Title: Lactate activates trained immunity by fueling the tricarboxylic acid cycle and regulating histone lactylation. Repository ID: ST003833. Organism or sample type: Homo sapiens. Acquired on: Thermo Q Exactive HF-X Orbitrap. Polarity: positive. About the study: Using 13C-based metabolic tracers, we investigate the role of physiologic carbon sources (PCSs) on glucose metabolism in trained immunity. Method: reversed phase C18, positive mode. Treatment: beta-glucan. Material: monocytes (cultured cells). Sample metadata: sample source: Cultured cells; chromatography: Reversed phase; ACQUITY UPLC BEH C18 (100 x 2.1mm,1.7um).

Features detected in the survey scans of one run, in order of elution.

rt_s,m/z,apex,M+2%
674,414.772,8.7e4,-
674,526.329,7.3e4,6
674,429.749,2.7e4,-
674,430.249,1.3e5,-
674,432.744,4.2e4,-
674,445.119,3.3e4,26
674,417.739,2.2e4,-
674,495.726,1.1e4,-
675,429.088,6.1e4,21
675,410.255,1.2e4,-
675,649.518,5.9e4,-
675,524.503,3.1e4,-
675,423.777,2.5e4,-
675,546.485,1.7e4,-
675,456.755,1.6e4,-
675,414.746,1.4e4,-
676,599.503,1.1e5,11
676,506.493,4.0e4,-
676,597.303,3.5e4,-
676,579.292,2.5e4,-
676,467.759,2.0e4,-
676,518.322,1.2e4,-
676,619.284,5.8e4,-
676,424.451,4.2e4,-
676,603.533,4.0e4,-
676,407.328,3.9e4,-
676,581.550,2.9e4,-
676,434.304,2.5e4,-
676,436.747,1.9e4,-
676,447.769,1.9e4,-
676,428.761,1.9e4,-
676,455.755,1.7e4,-
676,426.318,1.7e4,-
676,528.345,1.4e4,-
676,490.329,1.4e4,-
676,397.723,1.3e4,-
677,449.375,4.0e4,-
677,444.419,2.5e4,-
677,435.305,1.5e4,-
677,580.493,1.3e4,-
677,411.739,1.2e4,-
677,427.393,5.3e4,-
677,409.382,5.2e4,-
677,563.539,2.1e4,-
677,624.235,1.3e4,-
678,430.380,1.5e5,-
678,405.740,1.3e5,-
678,413.726,1.2e5,-
678,445.367,8.7e4,5
678,452.362,6.3e4,-
678,435.769,5.7e4,-
678,508.282,5.2e4,-
678,413.228,4.3e4,-
678,397.753,4.0e4,-
678,616.264,1.9e4,-
678,403.753,1.6e4,-
678,604.537,1.6e4,-
678,406.756,1.2e4,-
678,453.397,1.2e4,-
678,484.451,1.1e4,-
678,468.336,1.1e4,-
678,597.544,9.6e3,-
679,443.755,6.0e4,-
679,444.755,2.5e4,-
679,443.257,1.6e4,-
679,427.780,1.4e4,-
679,647.287,1.3e4,-
679,552.345,1.2e4,-
680,418.249,9.8e4,-
680,402.772,7.8e4,-
680,420.745,4.2e4,-
680,411.777,2.2e4,-
680,417.750,1.9e4,-
680,476.305,1.5e4,-
680,480.767,1.1e4,-
680,483.726,1.1e4,-
680,536.503,1.0e4,-
680,590.321,9.9e3,-
680,621.484,2.6e4,-
680,506.360,1.2e4,-
680,532.508,1.1e4,-
680,601.282,1.0e4,-
680,473.265,1.0e4,-
680,553.251,9.3e3,-
680,531.269,6.8e4,-
680,426.764,2.2e4,-
680,608.561,1.4e4,-
681,547.399,4.4e4,-
681,509.287,4.3e4,-
681,604.296,4.2e4,-
681,627.291,4.0e4,8
681,434.750,2.9e4,-
681,435.750,2.0e4,-
681,491.276,1.7e4,-
681,645.303,1.4e4,-
681,645.542,1.0e4,-
681,550.519,1.0e4,-
682,614.571,3.1e4,-
682,605.550,2.6e4,-
682,622.612,2.2e4,-
682,569.380,2.0e4,-
682,604.602,1.9e4,-
682,640.586,1.3e4,-
682,413.265,3.7e4,-
682,429.239,3.0e4,-
682,405.260,2.2e4,-
682,487.360,1.4e4,-
682,449.287,1.1e4,-
682,457.276,9.7e3,-
683,410.724,1.7e5,-
683,393.749,1.6e5,-
683,409.225,1.4e5,-
683,436.281,1.0e5,4
683,411.721,5.8e4,-
683,408.726,2.4e4,-
683,582.212,2.3e4,38
683,454.292,1.8e4,-
683,402.753,1.2e4,-
683,624.474,1.2e4,-
683,395.249,1.3e4,-
683,394.747,1.1e4,-
685,432.744,8.5e4,-
685,429.749,5.8e4,-
685,645.484,4.6e4,11
685,487.738,1.1e4,-
685,425.259,9.5e3,-
685,423.777,4.6e4,-
685,495.726,1.5e4,-
685,432.782,1.1e4,-
686,424.266,1.8e4,-
688,424.757,1.8e4,-
688,471.732,1.0e4,-
689,415.775,3.9e4,-
689,456.755,1.3e4,-
689,414.745,1.2e5,-
689,422.732,1.1e5,-
689,422.233,4.0e4,-
689,406.756,3.8e4,-
689,462.297,2.7e4,-
690,424.728,1.3e4,-
691,443.257,8.3e4,-
691,401.377,6.5e4,4
691,550.329,6.1e4,6
691,445.752,2.8e4,-
691,397.723,2.7e4,-
691,442.757,2.1e4,-
691,648.628,1.8e4,-
691,436.785,1.8e4,-
691,617.276,1.8e4,-
691,630.508,1.7e4,-
691,580.303,1.6e4,-
691,630.617,1.5e4,-
691,623.287,1.4e4,-
691,531.386,1.2e4,-
691,428.782,1.2e4,-
691,575.412,1.1e4,-
691,560.500,7.4e4,-
691,427.780,7.3e4,-
691,627.291,4.2e4,8
691,539.276,2.6e4,-
691,640.586,2.4e4,-
691,579.268,2.2e4,-
691,585.281,1.8e4,-
691,557.286,1.5e4,-
691,645.303,1.1e4,-
692,591.261,4.8e4,7
692,429.239,1.2e4,-
692,495.159,1.1e4,44
694,412.757,2.0e4,-
694,411.777,1.1e4,-
694,403.771,2.9e4,-
695,420.744,1.0e5,-
695,483.726,1.7e4,-
695,421.743,1.4e4,-
695,459.732,1.2e4,-
695,434.758,1.0e4,-
695,417.750,5.5e4,-
695,526.329,4.9e4,6
695,621.484,4.6e4,-
695,410.233,2.1e4,-
695,454.295,1.1e4,-
695,475.739,1.1e4,-
695,402.746,6.6e4,-
695,394.756,3.3e4,-
695,429.372,2.5e4,-
695,476.314,2.0e4,-
695,446.306,1.3e4,-
695,462.282,1.2e4,-
695,605.550,9.8e3,-
695,632.523,9.1e3,-
696,575.502,1.1e5,7
697,564.534,1.6e5,9
697,546.524,1.6e5,8
697,586.516,4.4e4,9
697,647.500,1.4e4,-
698,508.282,1.6e5,-
698,415.780,8.3e4,-
698,431.257,6.7e4,-
698,433.752,2.6e4,-
698,430.757,1.8e4,-
698,438.297,1.4e4,-
698,400.729,1.4e4,-
698,521.159,1.3e4,39
698,403.724,1.2e4,-
699,401.228,7.8e4,-
699,526.292,6.9e4,6
699,392.272,1.0e4,-
699,424.785,9.7e3,-
700,390.772,1.4e5,-
700,405.750,2.9e4,-
701,416.783,1.1e4,-
701,637.518,8.2e4,12
701,408.745,6.0e4,-
701,399.777,3.2e4,-
701,597.485,1.6e4,-
701,450.282,9.2e3,-
702,424.252,1.3e5,-
702,406.249,1.2e5,-
702,601.518,8.6e4,8
702,408.249,7.5e4,-
702,425.249,5.0e4,-
702,391.771,1.6e4,-
702,400.757,1.3e4,-
702,551.332,1.1e4,-
702,400.266,9.7e3,-
702,503.107,1.3e4,26
702,422.251,8.3e4,-
702,416.731,1.7e4,-
702,462.334,1.3e4,-
703,414.734,1.7e5,-
703,415.265,1.3e5,-
703,424.747,9.7e4,4
703,406.774,9.3e4,-
703,390.276,8.1e4,-
703,568.339,6.0e4,-
703,421.752,4.7e4,-
703,550.329,3.6e4,-
703,413.736,1.1e4,-
703,445.119,1.1e4,-
703,414.236,5.0e4,-
704,407.765,1.3e4,-
705,502.329,1.6e5,-
705,419.257,8.8e4,-
705,403.780,8.3e4,-
705,492.344,5.6e4,-
705,429.769,5.5e4,-
705,412.785,2.2e4,-
705,444.763,1.8e4,-
705,540.535,1.5e4,-
705,522.355,1.2e4,-
706,625.518,1.1e5,11
706,582.508,9.5e4,-
706,437.755,7.8e4,-
706,587.464,4.0e4,-
706,580.295,2.8e4,-
706,623.501,2.4e4,-
706,547.472,1.9e4,-
706,418.757,1.7e4,-
706,428.788,1.3e4,-
706,421.780,1.2e4,-
706,615.261,1.2e4,-
706,513.419,1.1e4,-
706,445.763,1.1e4,-
706,410.732,1.0e4,-
707,583.508,1.1e5,9
707,435.758,6.9e4,-
707,436.758,6.4e4,-
707,427.771,5.9e4,-
707,484.282,3.9e4,-
707,435.259,2.0e4,-
707,419.782,1.7e4,-
707,402.745,1.5e4,-
707,390.228,9.4e3,-
707,502.293,1.9e4,-
709,413.266,3.4e4,-
709,613.518,2.6e4,-
709,429.239,2.3e4,-
709,405.261,2.1e4,-
709,449.287,1.2e4,-
710,431.755,1.5e5,-
710,423.768,1.5e5,-
710,491.276,1.1e5,4
710,509.287,1.0e5,-
710,526.431,5.7e4,-
710,431.257,4.2e4,-
710,412.747,3.8e4,-
710,422.761,2.4e4,-
710,457.349,1.4e4,-
710,392.761,1.3e4,-
710,552.345,9.9e3,-
710,451.317,9.7e3,-
710,410.750,1.5e5,-
710,411.750,1.2e5,-
710,402.764,1.2e5,-
710,425.755,1.0e5,-
710,423.259,9.5e4,-
710,407.783,8.3e4,-
710,438.378,6.0e4,-
710,468.389,4.6e4,-
710,394.775,4.5e4,-
710,410.252,4.4e4,-
710,512.415,4.2e4,-
710,496.420,4.0e4,-
710,556.441,3.5e4,-
710,416.281,2.7e4,-
710,584.472,2.6e4,-
710,573.487,2.4e4,-
710,591.498,2.3e4,-
710,464.349,2.2e4,-
710,417.289,2.2e4,-
710,577.282,2.1e4,-
710,481.774,1.7e4,-
710,433.752,1.3e4,-
710,462.334,1.3e4,-
710,534.524,1.3e4,-
710,526.329,1.2e4,-
710,409.752,1.2e4,-
710,595.293,1.1e4,-
710,552.535,1.1e4,-
710,393.209,1.0e4,-
710,601.471,9.8e3,-
710,473.344,9.1e3,-
712,402.236,1.8e4,-
712,480.344,1.3e4,-
712,609.523,1.3e5,8
712,608.524,1.1e5,-
712,394.748,5.7e4,-
712,402.734,5.0e4,-
712,510.298,1.1e4,-
713,613.479,5.1e4,-
713,614.482,5.1e4,-
713,430.758,9.4e3,-
713,427.256,9.4e3,-
713,515.413,9.1e3,-
714,417.769,5.5e4,-
714,452.482,4.9e4,-
714,492.344,4.4e4,-
714,452.394,3.5e4,-
714,424.362,3.2e4,-
714,559.507,2.7e4,-
714,563.206,1.8e4,-
714,641.513,1.7e4,-
714,409.780,1.7e4,-
714,598.306,9.8e3,-
714,460.282,9.6e3,-
715,436.766,6.8e4,-
715,450.203,2.6e4,-
715,544.340,2.3e4,-
715,426.755,1.7e4,-
715,429.758,9.1e3,-
715,531.269,1.3e5,-
715,579.292,1.0e5,-
715,473.266,7.4e4,4
715,482.405,7.2e4,-
715,428.779,6.8e4,-
715,619.284,6.3e4,-
715,437.766,5.3e4,-
715,597.303,3.3e4,-
715,416.788,3.1e4,-
715,432.763,2.6e4,-
715,394.352,2.6e4,-
715,443.334,2.6e4,-
715,432.279,2.5e4,-
715,510.290,2.5e4,-
715,438.763,2.4e4,-
715,399.307,2.3e4,-
715,436.267,2.3e4,-
715,527.434,2.0e4,-
715,408.368,2.0e4,-
715,413.323,1.7e4,-
715,476.306,1.7e4,-
715,547.234,1.6e4,-
715,420.791,1.6e4,-
715,487.360,1.4e4,-
715,623.319,1.4e4,-
715,518.514,1.3e4,-
715,541.450,1.2e4,-
715,410.233,1.0e4,-
716,537.535,1.2e5,7
716,429.318,1.7e4,-
716,529.312,1.2e4,-
716,570.355,9.6e3,-
717,424.777,3.4e4,-
717,559.517,2.7e4,-
717,629.307,1.9e4,-
717,553.251,1.7e4,101
717,645.302,1.5e4,-
717,415.742,1.2e4,-
717,589.519,1.1e4,-
717,590.321,9.5e3,-
717,639.495,1.1e5,9
717,519.248,1.5e4,-
717,407.756,1.5e4,-
717,432.265,1.1e4,-
717,575.267,1.1e4,-
717,479.255,1.0e4,-
718,533.264,1.7e5,6
718,578.550,1.1e5,8
718,560.539,1.1e5,8
718,600.532,7.1e4,12
